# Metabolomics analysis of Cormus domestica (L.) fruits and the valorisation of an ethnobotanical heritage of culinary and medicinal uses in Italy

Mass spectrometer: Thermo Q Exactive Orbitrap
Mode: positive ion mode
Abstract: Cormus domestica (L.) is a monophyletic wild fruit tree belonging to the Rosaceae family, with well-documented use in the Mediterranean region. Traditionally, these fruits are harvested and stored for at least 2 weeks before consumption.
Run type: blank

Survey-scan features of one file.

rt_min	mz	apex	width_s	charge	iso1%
11.73	638.215	8.0e5	2	1	44
11.73	116.990	5.5e5	14	-	-
11.73	295.151	4.2e5	55	-	-
11.73	171.074	4.1e5	50	-	-
11.73	183.026	3.7e5	27	-	-
11.73	202.946	3.5e5	12	-	-
11.73	175.057	3.0e5	10	-	-
11.73	158.087	2.9e5	10	-	-
11.73	654.210	6.4e5	2	-	-
11.73	142.084	3.4e5	48	-	-
11.73	285.131	3.0e5	12	-	-
11.73	247.012	2.7e5	2	-	-
11.74	287.132	3.7e5	44	-	-
11.74	269.172	3.2e5	43	-	-
11.75	408.919	5.5e5	117	-	-
11.75	477.391	4.5e5	2	-	-
11.75	523.600	3.1e5	22	-	-
11.75	159.967	2.8e5	2	-	-
11.75	160.045	2.8e5	3	-	-
11.75	259.094	5.3e5	58	-	-
11.75	692.551	3.3e5	3	-	-
11.75	367.245	3.1e5	11	-	-
11.75	128.989	2.7e5	4	-	-
11.75	372.881	2.7e5	3	-	-
11.76	132.102	3.2e5	12	-	-
11.76	606.473	3.1e5	2	-	-
11.76	517.370	2.8e5	5	-	-
11.77	141.958	8.7e5	1	-	-
11.77	219.026	6.9e5	16	-	-
11.77	365.106	3.4e5	10	-	-
11.77	141.091	3.1e5	3	-	-
11.77	631.574	1.5e6	2	1	45
11.77	659.522	9.3e5	3	1	52
11.77	449.395	5.6e5	2	-	-
11.77	104.107	3.4e5	19	-	-
11.77	289.177	3.0e5	9	-	-
11.78	691.548	7.1e5	4	-	-
11.78	172.988	6.6e5	99	-	-
11.78	89.961	3.3e5	14	-	-
11.78	141.958	8.6e5	2	-	-
11.78	599.428	5.5e5	2	-	-
11.78	286.959	2.9e5	10	-	-
11.79	297.049	3.4e5	6	-	-
11.79	167.988	3.0e5	4	-	-
11.79	128.070	3.2e5	3	-	-
11.79	99.044	2.9e5	5	-	-
11.80	136.000	3.1e5	20	-	-
11.80	207.001	4.7e5	40	-	-
11.80	381.261	4.0e5	56	-	-
11.80	689.532	3.6e5	2	-	-
11.80	158.087	3.1e5	3	-	-
11.80	285.131	3.1e5	12	-	-
11.80	337.271	3.0e5	4	-	-
11.80	215.088	2.9e5	3	-	-
11.80	83.010	2.9e5	3	-	-
11.80	652.826	2.6e5	1	-	-
11.80	155.107	2.6e5	3	-	-
11.81	262.916	3.1e5	2	-	-
11.81	85.076	3.1e5	3	-	-
11.81	125.096	3.0e5	4	-	-
11.81	184.977	2.7e5	3	-	-
11.81	211.130	4.0e5	18	-	-
11.81	631.490	3.2e5	3	-	-
11.81	413.301	3.1e5	16	-	-
11.81	393.209	3.0e5	4	-	-
11.81	108.926	2.8e5	3	-	-
11.82	149.023	1.9e6	17	-	-
11.82	145.049	8.4e5	8	-	-
11.82	379.245	3.3e5	17	-	-
11.82	227.089	2.8e5	3	-	-
11.83	333.048	3.9e5	15	-	-
11.83	149.019	6.8e5	4	-	-
11.83	117.147	3.0e5	21	-	-
11.83	363.929	2.8e5	6	-	-
11.83	159.967	2.7e5	2	-	-
11.84	100.076	3.1e5	3	-	-
11.84	271.151	3.1e5	3	-	-
11.84	94.065	2.9e5	7	-	-
11.86	657.506	1.3e6	5	1	39
11.86	145.049	6.6e5	3	-	-
11.86	165.088	3.6e5	9	-	-
11.86	337.198	3.3e5	15	-	-
11.86	138.066	3.2e5	10	-	-
11.86	143.068	2.9e5	8	-	-
11.86	179.104	2.9e5	7	-	-
11.86	116.991	2.9e5	2	-	-
11.87	317.115	5.1e5	44	-	-
11.87	202.180	3.6e5	24	-	-
11.87	228.956	3.5e5	45	-	-
11.87	298.200	3.2e5	9	-	-
11.87	149.972	3.1e5	11	-	-
11.87	132.102	3.5e5	8	-	-
11.87	257.136	3.1e5	19	-	-
11.87	306.932	3.1e5	8	-	-
11.87	310.867	3.1e5	5	-	-
11.87	120.019	3.0e5	16	-	-
11.87	162.950	2.8e5	5	-	-
11.87	157.002	2.7e5	5	-	-
11.88	510.833	3.1e5	7	-	-
11.88	128.070	2.9e5	4	-	-
11.88	282.048	2.9e5	3	-	-
11.88	147.050	2.7e5	5	-	-
11.88	167.988	2.7e5	3	-	-
11.88	215.052	3.4e5	7	-	-
11.88	255.149	3.3e5	18	-	-
11.88	178.010	2.7e5	5	-	-
11.88	389.397	2.6e5	4	-	-
11.89	149.018	6.5e5	5	-	-
11.89	231.084	3.8e5	27	-	-
11.89	162.030	3.6e5	7	-	-
11.89	133.040	3.5e5	5	-	-
11.89	349.235	3.3e5	19	-	-
11.89	116.972	3.3e5	21	-	-
11.89	334.915	3.0e5	7	-	-
11.89	74.097	3.7e5	14	-	-
11.89	315.178	3.2e5	24	-	-
11.89	125.096	2.9e5	4	-	-
11.89	923.743	2.9e5	2	-	-
11.90	149.023	1.6e6	13	-	-
11.90	149.007	8.9e5	14	-	-
11.90	265.141	3.1e5	9	-	-
11.90	123.055	3.1e5	6	-	-
11.90	127.073	2.7e5	3	-	-
11.90	141.958	8.2e5	3	-	-
11.90	121.053	3.5e5	3	-	-
11.91	183.099	5.2e5	33	-	-
11.91	175.057	3.4e5	7	-	-
11.91	265.179	4.1e5	15	-	-
11.91	476.906	3.2e5	8	-	-
11.92	84.081	5.1e5	47	-	-
11.92	207.099	4.4e5	118	-	-
11.92	99.044	3.5e5	6	-	-
11.92	203.060	3.3e5	9	-	-
11.92	83.010	3.0e5	9	-	-
11.92	117.147	2.9e5	9	-	-
11.92	501.376	2.9e5	18	-	-
11.92	172.988	6.4e5	15	-	-
11.92	306.894	3.5e5	21	-	-
11.92	159.967	3.0e5	4	-	-
11.93	684.202	2.3e6	2	1	63
11.93	689.158	1.0e6	2	1	54
11.93	712.234	5.5e5	2	-	-
11.93	216.999	3.2e5	22	-	-
11.93	162.991	1.0e6	20	-	-
11.93	104.070	3.4e5	12	-	-
11.93	101.003	3.2e5	4	-	-
11.93	128.989	2.7e5	5	-	-
11.94	297.240	2.7e5	15	-	-
11.94	418.401	5.7e5	2	-	-
11.94	289.177	2.9e5	5	-	-
11.95	908.774	8.8e5	9	1	33
11.95	396.420	7.0e5	3	-	-
11.95	249.109	3.9e5	8	-	-
11.95	299.146	3.8e5	36	-	-
11.95	241.068	3.0e5	9	-	-
11.95	393.209	3.0e5	4	-	-
11.95	230.966	3.0e5	5	-	-
11.95	381.297	2.7e5	3	-	-
11.95	247.012	2.6e5	4	-	-
11.96	121.053	3.0e5	3	-	-
11.96	202.946	2.9e5	5	-	-
11.96	120.056	2.8e5	8	-	-
11.96	141.958	9.7e5	2	-	-
11.96	193.131	4.2e5	56	-	-
11.96	310.867	3.5e5	4	-	-
11.97	510.834	2.9e5	3	-	-
11.97	311.183	3.2e5	3	-	-
11.98	453.369	4.9e5	1	-	-
11.98	199.057	3.3e5	2	-	-
11.98	281.136	3.1e5	25	-	-
11.98	145.049	9.1e5	25	-	-
11.98	168.947	3.9e5	36	-	-
11.98	155.154	3.7e5	23	-	-
11.98	196.014	3.2e5	23	-	-
11.98	167.988	3.0e5	2	-	-
11.99	297.049	3.7e5	14	-	-
11.99	575.412	3.2e5	4	-	-
11.99	167.068	3.2e5	18	-	-
11.99	218.920	2.9e5	3	-	-
12.00	306.932	3.4e5	8	-	-
12.00	959.657	1.2e6	3	1	64
12.00	325.203	1.1e6	3	2	52
12.00	165.018	1.0e6	2	-	-
12.00	634.503	4.8e5	2	-	-
12.00	243.287	3.7e5	6	-	-
12.01	305.138	2.1e6	2	-	-
12.01	631.351	2.0e6	2	1	36
12.01	225.039	1.7e6	2	-	-
12.01	341.216	1.6e6	3	2	39
12.01	705.356	1.6e6	2	1	42
12.01	193.013	1.4e6	3	-	-
12.01	939.689	1.2e6	3	1	53
12.01	337.164	1.1e6	2	1	36
12.01	334.209	1.1e6	2	-	-
12.01	655.318	1.1e6	3	1	38
12.01	207.029	8.6e5	2	-	-
12.01	329.703	7.9e5	3	-	-
12.01	647.400	6.8e5	2	1	61
12.01	435.274	6.7e5	2	-	-
12.01	699.338	6.6e5	2	-	-
12.01	566.372	6.3e5	1	-	-
12.01	142.344	5.9e5	2	-	-
12.01	847.531	5.7e5	3	-	-
12.01	767.325	5.3e5	2	-	-
12.01	749.443	4.9e5	1	-	-
12.01	582.386	4.6e5	2	-	-
12.01	150.969	3.1e5	9	-	-
12.01	663.378	9.8e5	2	-	-
12.01	773.343	8.9e5	2	-	-
12.01	578.441	8.4e5	2	-	-
12.01	659.314	5.8e5	2	-	-
12.01	176.023	3.5e5	11	-	-
12.01	209.000	3.5e5	3	-	-
12.01	339.200	2.7e5	2	-	-
12.02	501.375	3.6e5	11	-	-
12.03	1043.788	2.1e6	2	1	63
12.03	475.414	1.3e6	2	1	34
12.03	504.441	6.7e5	2	-	-
12.03	107.049	6.2e5	2	-	-
12.03	559.366	5.4e5	2	-	-
12.03	419.351	4.2e5	2	-	-
12.03	708.511	1.4e6	2	1	44
12.03	520.472	1.0e6	2	-	-
12.03	565.384	7.4e5	2	-	-
12.03	149.972	3.0e5	15	-	-
12.03	510.833	2.9e5	3	-	-
12.04	736.542	1.7e6	2	1	48
12.04	701.408	6.9e5	2	-	-
12.04	362.240	3.6e5	9	-	-
12.04	149.006	8.5e5	24	-	-
12.04	288.989	3.9e5	17	-	-
12.04	306.894	3.4e5	7	-	-
12.04	83.010	3.0e5	3	-	-
12.04	271.151	2.7e5	2	-	-
12.05	74.068	3.3e5	8	-	-
12.06	289.177	2.8e5	3	-	-
12.07	929.825	5.2e5	2	-	-
12.07	212.935	3.2e5	25	-	-
12.07	160.045	3.1e5	3	-	-
12.07	652.825	2.7e5	3	-	-
12.07	141.958	9.1e5	5	-	-
12.07	230.966	3.7e5	11	-	-
12.07	265.141	3.2e5	6	-	-
12.08	149.023	1.6e6	2	-	-
12.08	907.770	1.2e6	13	1	69
12.08	115.075	3.2e5	13	-	-
12.08	923.741	2.9e5	3	-	-
12.09	362.241	2.9e5	3	-	-
12.09	523.600	3.3e5	12	-	-
12.09	120.056	2.7e5	3	-	-
12.10	411.271	3.2e5	3	-	-
12.10	72.081	2.8e5	3	-	-
12.11	165.088	3.7e5	15	-	-
12.11	175.057	3.2e5	2	-	-
12.11	477.427	8.2e5	3	-	-
12.11	517.370	3.9e5	3	-	-
12.11	211.144	3.7e5	19	-	-
12.12	659.522	7.7e5	4	1	35
12.12	287.132	3.8e5	6	-	-
12.12	575.412	2.7e5	3	-	-
12.12	150.969	2.9e5	3	-	-
12.13	172.988	7.9e5	3	-	-
12.13	133.040	4.0e5	3	-	-
12.13	97.028	3.5e5	10	-	-
12.13	99.044	2.8e5	5	-	-
12.14	83.010	3.9e5	5	-	-
12.14	518.847	3.0e5	9	-	-
12.14	367.245	3.0e5	7	-	-
12.15	215.052	3.0e5	13	-	-
12.15	160.990	2.7e5	2	-	-
12.15	476.906	2.6e5	5	-	-
12.15	622.841	3.6e5	9	-	-
12.16	125.096	3.2e5	5	-	-
12.16	143.031	2.8e5	2	-	-
12.16	247.012	2.7e5	11	-	-
12.16	141.958	8.5e5	4	-	-
12.16	125.107	3.1e5	11	-	-
12.16	360.323	2.9e5	4	-	-
12.17	97.028	3.4e5	3	-	-
12.17	136.000	3.2e5	8	-	-
12.17	108.081	8.9e5	128	-	-
12.17	257.136	3.4e5	4	-	-
12.17	174.983	2.9e5	4	-	-
12.18	758.221	8.3e5	2	1	65
12.18	269.136	6.3e5	72	-	-
12.18	167.068	3.6e5	14	-	-
12.18	74.068	3.6e5	3	-	-
12.18	282.048	3.3e5	3	-	-
12.18	238.884	2.9e5	4	-	-
12.18	440.869	2.7e5	7	-	-
12.19	135.002	5.3e5	114	-	-
12.19	328.900	3.5e5	5	-	-
12.19	123.092	3.1e5	2	-	-
12.19	172.988	6.8e5	7	-	-
12.19	900.806	3.9e5	15	-	-
12.19	571.433	3.6e5	1	-	-
12.19	147.065	2.9e5	7	-	-
12.20	176.023	3.6e5	23	-	-
12.20	298.200	3.4e5	30	-	-
12.20	133.039	4.9e5	7	-	-
12.20	395.303	4.6e5	58	-	-
12.20	333.048	3.6e5	21	-	-
12.20	314.931	3.1e5	3	-	-
12.20	128.070	3.1e5	4	-	-
12.20	271.151	2.8e5	6	-	-
12.21	116.972	2.9e5	6	-	-
12.21	149.023	1.6e6	2	-	-
12.21	569.453	9.7e5	3	1	47
12.21	517.370	3.3e5	2	-	-
12.21	196.014	2.8e5	3	-	-
12.22	306.894	3.3e5	5	-	-
12.22	129.003	2.8e5	3	-	-
12.22	287.132	3.8e5	28	-	-
12.22	237.074	2.7e5	3	-	-
12.23	146.081	4.0e5	25	-	-
12.23	269.172	3.9e5	31	-	-
12.23	419.315	3.7e5	27	-	-
12.23	416.373	3.4e5	9	-	-
12.23	413.301	3.2e5	21	-	-
12.23	338.166	3.2e5	4	-	-
12.23	262.992	3.0e5	4	-	-
12.23	184.977	2.9e5	4	-	-
12.23	132.102	2.9e5	3	-	-
12.23	164.946	2.8e5	5	-	-
12.23	381.297	2.7e5	2	-	-
12.23	223.049	2.7e5	2	-	-
12.24	690.829	2.9e5	5	-	-
12.24	328.900	2.7e5	2	-	-
12.25	289.177	3.7e5	4	-	-
12.25	243.287	3.0e5	11	-	-
12.25	141.958	8.8e5	2	-	-
12.26	315.178	3.7e5	14	-	-
12.26	104.107	3.4e5	6	-	-
12.26	297.049	3.4e5	9	-	-
12.26	87.083	3.3e5	2	-	-
12.26	73.013	3.0e5	2	-	-
12.26	516.850	8.1e5	67	-	-
12.26	238.907	5.0e5	110	-	-
12.26	90.091	3.1e5	5	-	-
12.26	174.983	3.0e5	4	-	-
12.26	136.000	2.7e5	3	-	-
12.27	133.029	5.9e5	62	-	-
12.27	622.842	3.8e5	23	-	-
12.27	379.245	3.7e5	13	-	-
12.27	281.136	3.7e5	16	-	-
12.27	299.146	3.3e5	18	-	-
12.27	249.109	3.3e5	21	-	-
12.27	337.198	3.1e5	10	-	-
12.27	285.131	3.0e5	3	-	-
12.27	202.946	3.5e5	20	-	-
12.27	192.086	3.2e5	2	-	-
12.28	74.097	4.1e5	51	-	-
12.28	279.093	7.7e5	126	-	-
12.28	372.318	4.4e5	13	-	-
12.28	416.373	4.1e5	11	-	-
12.28	138.989	3.3e5	23	-	-
12.29	128.070	3.0e5	3	-	-
12.29	135.992	3.0e5	4	-	-
12.29	193.083	5.5e5	119	-	-
12.29	217.143	4.0e5	35	-	-
12.29	104.070	3.9e5	3	-	-
12.29	74.068	3.1e5	5	-	-
12.29	196.014	3.1e5	2	-	-
12.29	100.076	3.1e5	3	-	-
12.30	495.380	6.7e5	2	-	-
12.30	157.002	3.0e5	3	-	-
12.30	155.068	3.2e5	6	-	-
12.31	231.084	4.5e5	58	-	-
12.31	227.089	3.4e5	14	-	-
12.31	265.141	3.1e5	5	-	-
12.31	164.001	2.8e5	4	-	-
12.31	360.323	2.6e5	3	-	-
12.31	198.127	4.9e5	122	-	-
12.31	160.005	3.7e5	13	-	-
12.31	306.894	3.3e5	13	-	-
12.31	160.990	2.8e5	2	-	-
12.32	167.067	3.8e5	12	-	-
12.32	174.983	3.3e5	4	-	-
12.32	183.026	3.2e5	3	-	-
12.32	367.245	3.2e5	3	-	-
12.32	197.114	6.9e5	100	-	-
12.32	381.297	3.1e5	6	-	-
12.32	99.044	3.0e5	5	-	-
12.32	257.136	2.9e5	8	-	-
12.33	141.958	8.1e5	5	-	-
12.33	764.833	5.7e5	83	-	-
12.33	575.412	3.9e5	26	-	-
12.33	128.070	3.5e5	4	-	-
12.33	425.287	3.0e5	2	-	-
12.33	900.807	2.8e5	3	-	-
12.33	267.032	6.0e5	122	-	-
12.33	362.241	4.2e5	15	-	-
12.33	389.397	3.2e5	7	-	-
12.33	523.600	3.1e5	5	-	-
12.33	125.107	3.0e5	3	-	-
12.34	195.018	4.0e5	42	-	-
12.34	315.178	3.4e5	10	-	-
12.35	89.961	3.8e5	32	-	-
12.35	282.048	3.2e5	5	-	-
12.35	149.972	3.2e5	2	-	-
